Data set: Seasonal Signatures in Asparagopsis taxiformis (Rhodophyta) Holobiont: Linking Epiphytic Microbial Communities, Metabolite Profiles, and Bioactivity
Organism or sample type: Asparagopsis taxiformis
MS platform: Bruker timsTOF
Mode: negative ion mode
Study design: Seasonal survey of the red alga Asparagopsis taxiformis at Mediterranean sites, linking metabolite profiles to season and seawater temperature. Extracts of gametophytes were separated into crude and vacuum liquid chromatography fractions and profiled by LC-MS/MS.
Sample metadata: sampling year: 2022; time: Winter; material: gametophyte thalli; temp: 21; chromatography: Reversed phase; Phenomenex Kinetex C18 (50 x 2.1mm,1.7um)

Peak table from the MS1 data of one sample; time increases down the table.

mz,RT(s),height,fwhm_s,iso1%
355.2857,554,1.5e3,13,-
569.1307,556,3.9e3,9,-
616.4622,556,3.3e3,13,-
122.9696,556,2.1e3,54,-
443.1223,558,4.1e3,8,-
479.0991,558,4.1e3,8,-
481.0968,558,2.4e3,8,-
221.1549,558,2.2e3,212,-
845.3919,560,4.0e3,8,-
823.5215,560,3.4e3,19,52
573.4381,560,2.3e3,8,-
226.8324,560,1.5e3,21,-
455.2707,562,2.6e3,38,-
713.4361,562,1.2e3,8,-
997.4205,564,3.7e3,9,58
545.3887,564,3.1e3,9,-
493.3721,564,2.6e3,11,-
172.9106,564,2.5e3,25,-
410.2664,564,2.3e3,66,-
718.4766,564,1.2e3,13,-
975.3557,566,2.3e3,8,-
743.6412,566,2.0e3,11,-
345.2837,566,1.5e3,19,-
630.4404,567,3.4e3,11,-
688.4835,569,3.5e3,9,-
282.2805,569,2.7e3,13,-
911.3817,569,2.1e3,13,-
588.4327,569,1.8e3,11,-
239.0602,571,3.8e3,8,-
652.2870,571,3.3e3,11,-
768.3776,571,1.7e3,8,-
632.4567,573,2.7e3,13,-
865.5138,573,2.6e3,9,-
701.4435,573,1.9e3,21,-
328.2864,575,2.8e3,9,-
588.4668,575,2.1e3,7,-
365.2191,575,1.1e3,21,-
614.4468,577,4.1e3,9,-
656.4594,577,2.0e3,24,-
750.4181,577,1.8e3,15,-
653.4295,581,2.2e3,23,-
339.3273,582,3.4e3,15,-
839.5502,582,2.2e3,20,-
845.5050,582,2.0e3,58,-
651.4483,584,2.3e3,8,-
857.5060,584,2.1e3,11,-
138.9400,584,1.8e3,9,-
866.5918,584,1.5e3,28,-
703.5022,584,1.5e3,13,-
913.3966,584,1.4e3,15,-
352.2054,584,1.2e3,13,-
680.3183,586,4.3e3,19,49
868.5347,586,3.9e3,8,-
813.5743,586,1.4e3,9,-
536.2949,588,2.1e3,11,-
345.0158,588,1.9e3,11,-
844.5042,588,1.6e3,8,-
378.2966,588,1.3e3,17,-
140.9381,588,1.2e3,11,-
391.0213,590,4.1e3,15,-
332.2972,590,3.9e3,22,-
628.4628,590,3.5e3,15,-
805.5146,590,3.4e3,9,-
666.3040,590,2.8e3,22,-
305.0038,590,2.3e3,15,-
688.4848,590,1.9e3,17,-
612.2721,592,4.3e3,11,-
473.2824,592,3.4e3,9,-
587.4373,592,2.8e3,17,-
468.2505,592,2.1e3,7,-
421.2815,592,1.8e3,66,-
530.4666,592,1.4e3,17,-
642.4780,594,2.0e3,15,-
684.4881,596,3.9e3,11,47
122.9697,597,1.4e3,13,-
345.2828,597,1.1e3,13,-
383.3169,599,2.2e3,13,-
435.2972,599,1.5e3,55,-
859.5311,601,3.9e3,8,-
577.4461,603,1.9e3,9,-
555.2673,605,3.2e3,121,58
897.5377,605,2.1e3,41,58
607.4204,607,3.6e3,8,-
626.2721,607,3.5e3,13,-
603.4671,607,3.3e3,25,-
239.0604,607,2.0e3,11,-
883.5226,607,1.4e3,13,-
313.0791,609,3.9e3,8,-
702.4998,609,3.5e3,11,50
868.5490,609,1.6e3,21,-
853.5306,609,1.5e3,19,-
126.9223,609,1.4e3,11,-
850.5216,610,3.9e3,8,-
406.2888,610,2.5e3,79,-
811.5226,610,2.4e3,11,-
481.3028,610,2.3e3,130,-
745.5018,610,2.1e3,13,-
381.3376,610,1.9e3,9,-
236.9163,610,1.6e3,15,-
625.3982,610,1.2e3,15,-
